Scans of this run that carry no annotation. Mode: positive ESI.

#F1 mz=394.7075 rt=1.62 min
{"msms": {"154.0892": 37.60, "157.1244": 15.54, "165.0522": 12.52, "186.1300": 23.21, "195.0711": 11.37, "197.1299": 45.70, "198.1285": 13.22, "199.1049": 13.68, "215.1428": 11.60, "225.1341": 19.03, "241.1300": 70.07, "242.8462": 11.14, "243.1368": 48.49, "244.1479": 13.45, "258.1524": 16.71, "269.1166": 34.57, "285.1209": 18.57, "286.1523": 76.81, "289.9179": 13.68, "301.9071": 12.30, "308.1521": 16.24, "311.0731": 23.90, "326.9969": 11.14, "329.1720": 11.83, "333.8889": 13.45, "335.1467": 11.37, "345.2065": 12.07, "347.1995": 13.68, "354.1674": 14.61, "357.2043": 17.87, "371.2379": 100.00, "381.3246": 11.60, "382.2078": 13.68, "383.2271": 13.45}}

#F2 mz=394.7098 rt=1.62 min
{"msms": {"154.0859": 17.09, "157.1077": 15.62, "167.0810": 10.33, "180.9362": 10.60, "182.0802": 10.20, "197.1295": 67.14, "198.1267": 11.92, "199.1055": 14.83, "215.1402": 10.46, "226.1210": 9.53, "227.1002": 26.10, "241.0814": 16.16, "241.1272": 43.43, "242.1312": 24.24, "243.1330": 74.02, "244.1303": 21.72, "256.8897": 10.20, "258.1635": 19.20, "269.1242": 39.33, "275.1581": 13.11, "286.1500": 100.00, "287.1540": 26.76, "308.1678": 17.35, "309.1773": 15.23, "323.1905": 9.27, "329.1824": 9.27, "354.1656": 9.94, "354.2120": 14.58, "356.8558": 9.67, "368.9311": 10.06, "371.2380": 71.92, "372.2442": 11.92, "381.2400": 11.52, "382.2316": 16.55}}

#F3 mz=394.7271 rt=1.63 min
{"msms": {"152.1011": 7.98, "154.0842": 8.72, "157.1095": 18.16, "160.0096": 5.32, "197.1268": 39.58, "198.1278": 15.52, "199.1061": 33.08, "215.1432": 19.35, "216.1396": 7.83, "216.1732": 5.39, "226.1180": 11.52, "227.1036": 13.88, "229.1003": 5.24, "240.9470": 5.98, "241.1308": 100.00, "242.1328": 6.28, "242.1673": 6.20, "243.1362": 24.00, "244.1251": 7.09, "258.1548": 54.05, "259.1532": 6.28, "269.1233": 54.30, "286.1539": 84.62, "287.1547": 20.09, "311.1686": 5.39, "314.9419": 6.43, "329.1802": 7.46, "340.2021": 7.60, "354.2108": 10.93, "355.2171": 5.39, "371.2392": 63.82, "372.2377": 8.42, "377.8540": 5.61, "381.2375": 7.53, "382.2382": 8.86, "383.2427": 6.28}}

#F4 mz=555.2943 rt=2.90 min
{"msms": {"150.0905": 6.03, "164.1064": 7.76, "176.9813": 7.56, "185.1731": 5.62, "186.1502": 7.76, "194.1139": 7.35, "212.1354": 6.74, "227.1801": 11.34, "230.1438": 7.46, "231.1748": 22.99, "232.1835": 6.54, "273.1829": 100.00, "274.1825": 18.90, "306.2047": 5.62, "309.1807": 57.32, "310.1945": 11.54, "321.1862": 6.13, "333.8490": 5.51, "338.6591": 6.74, "339.1965": 19.81, "345.4237": 6.43, "350.1857": 5.51, "352.8902": 5.92, "357.2039": 11.54, "368.8234": 6.64, "369.8553": 5.51, "378.3241": 6.23, "398.7670": 6.23, "402.7664": 6.13, "405.9141": 6.64, "418.2248": 7.56, "429.9284": 6.74, "436.9174": 6.34, "479.5077": 5.82, "480.2059": 6.84, "497.7505": 7.56}}

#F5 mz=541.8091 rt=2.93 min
{"msms": {"147.0758": 15.93, "148.0898": 6.12, "181.0613": 4.69, "216.0943": 6.37, "216.1172": 5.78, "227.1012": 10.48, "228.0985": 5.70, "244.1277": 100.00, "245.1328": 19.62, "268.1942": 4.44, "303.1243": 8.38, "317.8499": 4.95, "323.8140": 4.61, "329.2545": 4.95, "353.4050": 4.95, "354.9516": 4.95, "355.0692": 5.36, "355.1599": 8.55, "383.8769": 4.61, "390.7483": 4.53, "399.1729": 6.79, "399.7293": 5.53, "402.0231": 5.70, "402.7972": 4.53, "405.9482": 7.29, "407.3538": 4.86, "435.4284": 5.03, "442.7307": 5.20, "448.9088": 5.28, "449.2805": 4.86, "466.8572": 5.36, "471.2766": 4.44, "473.2098": 4.78, "475.2784": 5.95, "488.2180": 5.11, "512.2833": 5.53}}

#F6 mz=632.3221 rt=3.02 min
{"msms": {"154.9559": 14.26, "181.9267": 10.09, "195.0528": 14.48, "197.1303": 67.33, "214.0856": 16.00, "215.1428": 100.00, "216.1371": 19.08, "225.1260": 24.56, "226.1354": 17.32, "229.8099": 13.82, "240.9365": 10.53, "241.0821": 34.20, "243.1344": 99.37, "244.1525": 12.50, "259.0936": 43.65, "260.0961": 10.09, "260.1898": 9.65, "261.1527": 15.78, "268.9281": 11.40, "297.1938": 14.48, "309.1667": 12.72, "326.1637": 12.06, "330.7850": 12.94, "341.7144": 16.00, "344.0810": 12.94, "372.1733": 29.83, "373.1808": 17.32, "373.2113": 10.09, "381.4107": 10.09, "390.2059": 17.32, "428.9588": 10.96, "459.7393": 13.38, "480.2359": 11.40, "509.7814": 10.75, "552.5578": 12.72, "558.9446": 10.53}}

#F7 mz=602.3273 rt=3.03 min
{"msms": {"154.0438": 10.13, "157.0602": 12.48, "166.1008": 10.49, "174.0572": 13.56, "199.0681": 18.26, "200.1405": 43.58, "205.0827": 9.41, "206.8666": 11.21, "216.1025": 19.90, "226.0907": 16.64, "228.1454": 15.92, "229.1623": 11.40, "244.0924": 100.00, "245.1010": 12.84, "272.0889": 11.93, "279.1729": 14.28, "295.1374": 11.03, "296.1979": 11.21, "296.9350": 9.41, "312.1579": 9.41, "330.1495": 9.95, "341.1157": 18.26, "342.1096": 16.82, "358.1364": 22.06, "359.1143": 22.42, "359.1517": 11.03, "378.9103": 13.56, "384.6902": 11.03, "397.1181": 9.77, "406.9228": 9.95, "426.2029": 9.77, "432.2786": 10.31, "443.3399": 9.77, "508.3221": 17.18, "556.0761": 10.67, "566.4290": 9.77}}

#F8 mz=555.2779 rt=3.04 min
{"msms": {"145.0502": 7.81, "146.0591": 4.63, "150.0931": 22.64, "174.1122": 17.65, "182.1129": 5.21, "185.1639": 15.05, "198.1085": 6.51, "199.1224": 4.85, "210.1137": 10.27, "212.1313": 10.27, "216.1145": 7.17, "217.1215": 4.63, "227.1728": 18.02, "228.1706": 4.78, "231.1695": 31.18, "232.1722": 4.70, "241.1522": 6.44, "244.1259": 7.89, "255.1730": 6.73, "258.1364": 9.91, "273.1810": 100.00, "274.1787": 11.94, "274.2229": 5.72, "309.1841": 66.21, "310.1957": 10.71, "311.1747": 8.18, "329.2029": 5.14, "339.2010": 11.07, "353.4308": 5.86, "355.0985": 5.93, "355.1954": 4.70, "357.1873": 8.69, "372.0085": 4.70, "375.2047": 5.57, "505.6910": 4.78, "547.7451": 4.78}}

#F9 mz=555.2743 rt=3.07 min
{"msms": {"145.0482": 10.51, "147.1121": 4.39, "150.0957": 14.70, "164.1054": 6.51, "174.1173": 11.74, "181.0995": 9.09, "182.1193": 5.55, "183.1551": 5.87, "185.1666": 4.84, "195.0008": 4.32, "196.1639": 4.19, "198.1242": 7.93, "210.1205": 5.67, "216.1212": 10.25, "217.1407": 4.71, "227.1766": 12.05, "231.1706": 43.85, "232.1738": 12.63, "234.1341": 7.74, "255.1747": 5.80, "258.1297": 6.19, "263.1709": 8.77, "273.1815": 100.00, "274.1848": 18.25, "297.1876": 4.32, "309.1790": 66.41, "310.1892": 12.89, "311.1950": 7.35, "333.3504": 4.32, "339.2002": 12.05, "357.2013": 15.03, "357.2394": 6.19, "358.3048": 7.60, "375.2050": 5.42, "427.2314": 4.25, "537.2382": 4.13}}

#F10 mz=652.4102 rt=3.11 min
{"msms": {"147.0731": 11.79, "169.1331": 20.28, "170.1346": 4.68, "197.1276": 15.08, "198.1335": 5.93, "213.1563": 13.90, "227.1008": 6.29, "238.9094": 4.61, "244.1302": 100.00, "245.1340": 13.83, "245.1769": 3.81, "247.0368": 3.95, "293.1951": 3.95, "310.2176": 17.86, "311.2336": 5.42, "344.3569": 3.88, "367.8636": 4.90, "375.3625": 3.73, "380.9026": 3.88, "381.2986": 6.37, "407.6825": 3.88, "409.3008": 3.73, "417.1722": 4.39, "440.2355": 7.90, "440.2656": 4.39, "450.1036": 4.10, "466.3369": 3.95, "479.5558": 4.24, "490.2774": 3.88, "493.6978": 4.46, "498.7729": 4.32, "503.5239": 3.73, "504.4836": 4.10, "534.5878": 6.29, "558.1354": 4.61, "592.3318": 5.64}}

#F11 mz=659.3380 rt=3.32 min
{"msms": {"159.0156": 4.60, "165.0618": 5.01, "217.1374": 28.17, "244.1268": 5.92, "245.1131": 100.00, "246.1176": 19.97, "246.1689": 4.52, "268.1666": 16.93, "279.1537": 6.65, "281.1120": 4.60, "289.1627": 4.77, "308.9284": 5.34, "324.1082": 4.93, "335.8557": 4.60, "370.9214": 5.01, "393.2527": 5.42, "394.8978": 5.42, "400.1442": 5.01, "417.1940": 4.35, "418.0526": 6.24, "424.9393": 4.52, "442.7229": 4.68, "445.4230": 4.68, "446.7458": 5.34, "458.6835": 4.35, "466.2231": 4.68, "470.3184": 5.01, "476.3127": 5.18, "478.8615": 4.85, "483.7873": 4.44, "484.9947": 5.92, "486.0503": 4.44, "489.2416": 8.22, "489.3269": 4.44, "560.2136": 4.68, "575.7823": 5.01}}

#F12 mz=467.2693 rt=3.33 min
{"msms": {"157.1327": 87.60, "165.0753": 16.81, "175.1174": 27.83, "176.8710": 15.15, "185.0045": 17.91, "185.1232": 15.70, "200.8469": 17.63, "202.0831": 17.63, "213.1234": 29.20, "226.1202": 33.33, "231.1439": 24.52, "241.0430": 15.70, "244.1325": 18.74, "249.7866": 19.84, "257.0580": 15.70, "296.8516": 18.18, "324.7115": 18.46, "349.1284": 15.70, "349.1667": 15.43, "361.9012": 19.56, "366.2094": 38.01, "366.7019": 22.86, "366.7495": 15.98, "375.2139": 100.00, "375.7159": 22.31, "382.8991": 16.25, "386.8999": 16.25, "390.1773": 19.84, "405.0291": 17.91, "405.2400": 18.74, "415.4424": 15.43, "426.8953": 26.73, "431.9260": 22.03, "432.2673": 16.81, "448.1289": 16.25, "465.3358": 18.18}}

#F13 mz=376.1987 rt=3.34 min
{"msms": {"153.0780": 10.86, "161.0038": 8.84, "164.9729": 8.84, "196.1152": 11.42, "197.1286": 64.45, "198.1302": 12.34, "206.0367": 9.58, "215.1435": 31.67, "220.1587": 11.97, "223.1600": 11.60, "225.1147": 21.36, "226.1190": 19.52, "227.0676": 15.10, "229.0774": 11.05, "235.1204": 14.92, "240.0499": 9.94, "244.1570": 13.81, "244.2073": 12.89, "251.1543": 14.18, "252.2650": 9.02, "263.1331": 100.00, "264.1468": 21.18, "293.8781": 9.94, "297.0285": 9.21, "297.9344": 11.05, "311.2135": 9.02, "321.8968": 9.58, "323.9812": 10.13, "336.1575": 9.21, "336.2479": 9.02, "337.1807": 24.87, "344.7221": 9.76, "355.1780": 33.89, "355.2190": 10.13, "356.1546": 13.81, "369.2263": 13.62}}

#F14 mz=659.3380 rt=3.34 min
{"msms": {"166.0716": 4.97, "169.1010": 6.88, "174.0843": 6.21, "217.1361": 26.93, "218.1404": 6.68, "230.1158": 4.97, "231.9263": 5.64, "235.1111": 6.02, "245.1159": 100.00, "246.1224": 13.28, "246.1645": 5.73, "268.1619": 15.38, "279.1357": 5.35, "296.9673": 5.25, "312.1395": 5.06, "316.1592": 5.83, "316.3353": 5.83, "354.6822": 5.35, "362.2037": 5.83, "369.2356": 6.97, "376.0107": 5.35, "387.7344": 5.35, "416.4877": 5.73, "417.9344": 5.35, "428.6991": 5.44, "446.1456": 5.44, "466.1259": 5.06, "476.4323": 5.73, "489.2306": 7.17, "490.2645": 6.30, "497.0656": 5.73, "554.2234": 6.30, "558.2113": 5.54, "560.3478": 5.16, "615.3809": 5.06, "644.1329": 6.30}}

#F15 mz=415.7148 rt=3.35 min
{"msms": {"155.1176": 8.47, "156.0987": 7.44, "157.1281": 8.89, "183.1112": 100.00, "187.1093": 8.68, "199.0826": 7.23, "200.1433": 9.50, "201.1253": 74.61, "207.1170": 8.68, "209.1033": 7.13, "211.1084": 23.45, "212.0989": 7.75, "216.0929": 7.85, "226.0835": 13.43, "228.1387": 38.94, "229.1147": 45.56, "229.1367": 34.20, "239.1320": 9.30, "244.1067": 11.78, "246.1475": 8.47, "294.1461": 13.75, "296.1973": 8.26, "300.8926": 7.44, "317.1904": 7.44, "324.1933": 22.11, "340.1554": 7.34, "340.1804": 7.13, "340.7010": 7.54, "340.8829": 8.58, "342.1973": 14.67, "355.1893": 9.81, "357.1834": 22.11, "359.1094": 10.85, "391.1511": 10.85, "393.2121": 9.71, "408.2048": 7.34}}

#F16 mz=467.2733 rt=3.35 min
{"msms": {"157.0564": 14.86, "157.1316": 98.93, "158.1385": 17.77, "185.1281": 58.11, "189.0894": 16.71, "198.1227": 27.86, "202.0826": 18.57, "208.7764": 15.92, "226.1174": 64.21, "227.1211": 24.67, "231.1672": 15.12, "243.1321": 18.57, "244.1252": 17.50, "248.1591": 19.10, "249.1799": 22.81, "253.1641": 14.59, "277.2060": 16.71, "314.7775": 18.30, "315.6804": 23.61, "318.0458": 15.12, "321.8534": 15.92, "323.3445": 18.57, "324.6851": 34.23, "325.1906": 24.67, "325.7019": 15.12, "328.7372": 19.90, "366.1923": 21.22, "366.7026": 17.50, "367.2071": 24.40, "369.4052": 16.98, "375.2143": 100.00, "375.7135": 45.90, "375.8080": 20.69, "389.1822": 85.40, "393.0445": 16.71, "451.1755": 15.38}}

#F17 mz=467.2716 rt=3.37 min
{"msms": {"153.1047": 4.16, "157.1323": 100.00, "158.1400": 10.04, "185.1290": 26.83, "198.1228": 5.12, "202.0837": 11.52, "213.1274": 11.86, "226.1174": 28.59, "230.1536": 3.73, "242.1837": 10.66, "248.1563": 13.44, "249.1659": 3.73, "264.1474": 5.64, "292.1147": 4.30, "319.0702": 4.69, "324.6850": 9.85, "325.1289": 4.02, "352.3081": 3.87, "357.6905": 6.26, "357.7414": 3.63, "361.2491": 5.31, "366.2039": 15.36, "366.7025": 15.26, "367.0829": 4.50, "367.2009": 6.17, "375.2124": 87.45, "375.7076": 38.89, "376.2121": 16.78, "384.4299": 4.21, "389.1826": 30.71, "390.1827": 9.18, "395.2573": 4.26, "405.2129": 5.64, "428.2289": 3.78, "449.1677": 3.59, "453.7156": 3.54}}

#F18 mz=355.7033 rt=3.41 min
{"msms": {"164.1041": 44.43, "166.0898": 17.54, "168.1032": 17.35, "198.0912": 13.26, "199.1167": 21.25, "199.1843": 20.08, "203.0300": 16.37, "212.0647": 13.65, "212.1295": 38.01, "213.1326": 23.00, "230.1449": 26.90, "231.1475": 26.12, "240.1484": 96.09, "241.1561": 13.84, "253.1768": 16.96, "255.1610": 25.34, "264.1631": 21.64, "271.1737": 13.84, "284.1644": 23.00, "287.1057": 17.54, "288.2045": 39.58, "289.2088": 22.61, "298.1819": 14.04, "299.1796": 13.26, "304.6812": 19.89, "305.1678": 48.54, "306.1900": 18.52, "313.6859": 100.00, "314.1928": 50.29, "314.6862": 30.42, "322.1803": 15.21, "322.2076": 13.65, "326.1012": 14.62, "328.6878": 25.73, "329.1900": 19.89, "337.6954": 23.97}}

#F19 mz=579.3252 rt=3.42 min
{"msms": {"169.1317": 30.62, "175.1200": 24.12, "181.0921": 43.90, "186.0323": 14.37, "202.0992": 18.43, "203.1191": 14.64, "222.0809": 15.72, "226.1621": 14.64, "230.1156": 16.53, "241.1309": 33.89, "245.1386": 15.17, "264.1340": 15.17, "271.9539": 14.64, "279.1372": 24.66, "292.1263": 100.00, "293.1363": 22.77, "325.0829": 15.17, "359.0002": 14.90, "360.1991": 23.85, "363.4438": 18.70, "369.1152": 13.82, "369.2331": 69.92, "393.2689": 15.17, "408.1700": 18.15, "420.2268": 19.79, "421.1780": 38.75, "428.2786": 30.88, "428.3128": 17.88, "456.1609": 18.70, "457.7306": 13.82, "471.4848": 14.90, "483.1734": 14.37, "492.3889": 15.17, "494.4090": 14.37, "512.5217": 14.37, "555.2119": 17.08}}

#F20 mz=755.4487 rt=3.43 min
{"msms": {"147.0952": 9.90, "153.1000": 20.42, "167.0807": 14.04, "195.0731": 8.27, "197.1265": 10.15, "198.1195": 26.07, "201.1262": 9.02, "226.1188": 100.00, "227.1297": 18.04, "235.0976": 9.15, "240.0938": 8.65, "241.0856": 11.03, "243.1428": 12.41, "285.1990": 17.16, "292.7990": 9.40, "327.1720": 11.53, "352.0537": 9.65, "355.1601": 92.48, "356.1631": 29.20, "357.1714": 18.42, "400.2363": 8.77, "424.7252": 9.65, "426.2535": 10.65, "437.2034": 12.41, "454.2276": 36.96, "455.2299": 29.96, "504.3720": 10.53, "525.2639": 12.54, "526.2434": 9.27, "585.3188": 96.48, "585.3571": 52.64, "586.3248": 17.92, "596.3290": 14.54, "624.3472": 10.03, "686.2618": 8.65, "721.2585": 11.40}}

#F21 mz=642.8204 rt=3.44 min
{"msms": {"147.0803": 19.30, "148.0617": 14.26, "155.0892": 14.43, "184.9095": 9.39, "215.1377": 20.35, "232.9674": 11.83, "234.8232": 9.22, "241.1293": 21.22, "244.1395": 37.57, "245.1371": 17.74, "256.1252": 11.13, "258.1489": 10.26, "269.1350": 12.35, "279.1370": 10.96, "302.1336": 100.00, "303.1380": 18.09, "326.9556": 9.74, "328.9741": 9.91, "331.9516": 10.78, "340.1939": 9.22, "368.9615": 10.61, "448.2376": 9.74, "461.8860": 11.13, "469.7698": 10.61, "489.3263": 10.96, "504.5728": 11.30, "510.7716": 9.74, "534.2822": 10.44, "541.2887": 9.74, "565.4984": 10.26, "573.4762": 9.39, "587.5021": 10.09, "612.4057": 16.17, "613.4125": 9.56, "618.8159": 9.91, "632.7254": 9.39}}

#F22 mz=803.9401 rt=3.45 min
{"msms": {"163.1008": 6.56, "165.0004": 6.20, "167.1149": 6.32, "177.9530": 6.08, "180.0810": 6.08, "181.1302": 10.73, "201.1246": 12.76, "202.1279": 7.15, "207.1073": 6.44, "244.1270": 100.00, "244.1941": 8.58, "245.1346": 13.23, "246.1318": 6.20, "321.0172": 6.32, "360.3695": 6.79, "377.1997": 6.08, "439.0109": 6.79, "440.2455": 24.55, "445.7387": 7.39, "479.8351": 6.44, "556.8542": 6.44, "560.7919": 8.58, "562.8882": 6.56, "571.4595": 6.08, "585.0313": 7.27, "585.6808": 6.44, "596.4164": 6.44, "598.2935": 6.08, "613.2791": 7.87, "613.5201": 9.53, "641.7369": 6.20, "662.9115": 6.79, "673.3804": 6.32, "699.7328": 9.66, "721.4661": 6.20, "791.6288": 6.32}}

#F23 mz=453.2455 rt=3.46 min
{"msms": {"152.9987": 11.38, "157.1048": 10.38, "166.0867": 33.28, "181.0624": 17.36, "185.0542": 13.09, "199.0703": 20.76, "209.0568": 23.61, "216.0966": 100.00, "217.1037": 16.08, "226.0829": 12.38, "227.0639": 41.67, "230.1165": 9.95, "244.0879": 34.84, "253.1673": 14.37, "280.1723": 11.66, "288.2088": 10.53, "305.1567": 26.17, "322.1898": 71.00, "323.1928": 12.81, "324.0848": 24.18, "332.6854": 10.24, "337.2133": 14.51, "340.1447": 12.51, "341.1117": 10.67, "358.1315": 12.09, "362.6924": 14.51, "367.1570": 12.94, "393.2054": 13.37, "401.2896": 15.65, "410.4491": 10.24, "421.8738": 11.24, "435.2685": 66.85, "435.3291": 13.79, "435.7267": 15.22, "436.2154": 13.66, "436.2654": 20.48}}

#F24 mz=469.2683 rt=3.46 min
{"msms": {"157.1331": 30.93, "158.1372": 13.75, "167.1670": 7.50, "169.1326": 18.02, "171.1080": 6.56, "208.0740": 6.98, "213.0915": 11.88, "213.1224": 100.00, "214.1299": 18.86, "226.1187": 10.63, "230.1122": 24.68, "231.1216": 14.79, "231.1638": 8.86, "236.7653": 11.35, "244.1336": 11.77, "248.1592": 10.42, "268.1711": 6.98, "296.2015": 14.27, "297.2111": 7.09, "298.1724": 6.98, "333.0304": 7.09, "355.1593": 6.56, "356.2563": 6.56, "366.2159": 6.77, "369.2411": 10.31, "375.2182": 16.04, "375.7072": 22.50, "385.2135": 6.46, "387.9007": 7.50, "389.1782": 10.73, "395.2238": 6.77, "399.2431": 6.46, "427.7651": 6.46, "430.2255": 7.29, "462.1932": 6.56, "464.2649": 12.29}}

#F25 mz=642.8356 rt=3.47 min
{"msms": {"147.0732": 26.51, "153.0989": 8.74, "155.0825": 17.04, "173.1301": 22.67, "179.0771": 8.59, "181.0594": 10.96, "181.0931": 10.37, "181.1296": 9.78, "197.1338": 10.82, "201.1210": 10.08, "222.0546": 9.04, "226.1172": 8.59, "227.0991": 11.41, "241.1271": 13.48, "243.1572": 9.92, "244.1302": 100.00, "245.1259": 33.47, "251.1445": 13.04, "277.0682": 9.48, "279.1311": 8.74, "292.9907": 12.74, "299.1833": 9.78, "302.1346": 65.92, "303.1356": 13.93, "350.6695": 10.22, "360.7747": 8.74, "370.2234": 9.33, "461.2494": 8.89, "468.1416": 9.04, "483.7421": 11.71, "496.1310": 10.08, "499.6075": 8.89, "513.5090": 9.63, "544.2711": 9.19, "558.3809": 8.74, "621.8170": 9.04}}

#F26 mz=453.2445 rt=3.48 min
{"msms": {"157.0577": 30.98, "166.0828": 45.26, "171.0755": 27.64, "181.0679": 13.73, "185.0971": 15.21, "187.1091": 14.47, "199.0715": 59.38, "200.1398": 16.52, "216.0947": 65.14, "226.0831": 48.05, "227.0686": 33.03, "244.0931": 100.00, "245.1064": 16.32, "253.1607": 17.99, "279.1329": 18.74, "282.0945": 15.95, "298.1571": 15.39, "304.6790": 18.92, "305.1591": 22.63, "308.6814": 14.28, "311.1702": 20.23, "322.1870": 87.94, "322.2382": 17.99, "323.1914": 23.94, "323.2191": 14.10, "324.0815": 25.22, "357.1832": 14.66, "358.1328": 26.34, "379.0952": 15.39, "391.1757": 14.10, "401.2034": 23.74, "427.7112": 15.77, "435.2782": 68.99, "435.7347": 15.03, "436.2788": 24.49, "444.7309": 18.92}}

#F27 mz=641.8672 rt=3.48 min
{"msms": {"147.0757": 13.49, "151.0947": 8.45, "173.1270": 37.96, "201.1245": 9.08, "209.1376": 9.20, "212.9886": 6.81, "214.9254": 6.68, "216.1007": 9.08, "220.1381": 8.20, "224.1005": 6.93, "226.1243": 8.70, "244.1303": 100.00, "245.1288": 30.64, "254.9888": 7.57, "279.0252": 8.70, "295.2374": 7.57, "323.2038": 6.81, "362.8142": 6.93, "407.2259": 9.20, "412.8204": 8.07, "426.7757": 7.31, "440.3068": 7.06, "446.5464": 7.31, "465.3487": 7.19, "467.4814": 7.69, "479.0417": 6.81, "480.6736": 7.06, "483.1628": 7.19, "511.7695": 8.58, "531.5096": 10.72, "562.8743": 8.20, "573.1009": 7.31, "575.7378": 9.20, "608.6053": 7.06, "620.6181": 7.06, "633.3552": 6.93}}

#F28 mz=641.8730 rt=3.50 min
{"msms": {"147.0756": 7.42, "173.1295": 13.51, "201.1219": 5.24, "227.1009": 6.02, "244.1298": 100.00, "245.1328": 11.00, "440.2568": 3.62, "441.2527": 3.11}}

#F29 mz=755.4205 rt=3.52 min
{"msms": {"167.0833": 27.37, "171.1170": 9.95, "183.1134": 9.95, "195.0749": 18.35, "198.1254": 35.77, "226.1155": 81.49, "227.1207": 17.88, "243.1417": 10.58, "258.1048": 21.15, "276.9977": 11.51, "279.1648": 10.73, "323.9876": 9.95, "338.1478": 12.60, "355.1659": 100.00, "356.1583": 28.30, "357.1667": 14.93, "382.8083": 9.48, "396.2284": 15.09, "398.0755": 10.42, "426.2299": 14.47, "428.2673": 10.58, "454.2249": 77.15, "454.2675": 34.52, "455.2268": 12.60, "488.2845": 14.93, "497.2577": 9.80, "497.3151": 10.58, "511.2628": 10.58, "526.2767": 9.64, "529.2825": 10.42, "548.9285": 10.42, "585.3192": 73.10, "586.3512": 18.97, "595.6452": 11.35, "596.3660": 10.27, "596.4667": 9.80}}

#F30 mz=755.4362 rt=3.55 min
{"msms": {"183.0033": 8.78, "183.1128": 8.27, "185.0988": 7.38, "188.1052": 8.27, "226.1185": 98.88, "254.0651": 9.54, "264.1404": 8.01, "279.1423": 7.64, "294.9828": 13.75, "338.1313": 13.49, "339.1931": 9.16, "340.1523": 11.32, "342.2109": 8.40, "355.1577": 100.00, "356.1618": 8.78, "356.1974": 16.16, "359.0450": 8.53, "374.2930": 10.69, "396.2094": 14.12, "426.2301": 8.14, "427.2331": 9.16, "428.2378": 9.16, "454.2235": 62.99, "455.2231": 16.92, "497.2570": 18.44, "525.2698": 14.76, "567.3408": 9.92, "568.3055": 22.01, "585.3237": 63.87, "586.3473": 25.07, "597.3556": 7.89, "616.6021": 7.51, "624.3385": 9.92, "669.2814": 7.76, "680.3166": 7.89, "704.7211": 8.40}}

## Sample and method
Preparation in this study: Culture on 10% cheese curd agar 3 days, acetonitrile extraction with sonication 1 h, dried, redissolved in methanol; UPLC C18, water/ACN 0.1% formic acid gradient 10-100% B; Bruker compact or Impact II qTOF.
Run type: medium control
Medium: 10% cheese curd agar
Extract: acetonitrile
Method: Bruker compact qTOF, 90% methanol
Data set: 20200311 Pseudomonas psychrophila sp JB418 MS2
Keywords: Pseudomonas psychrophila
Accession: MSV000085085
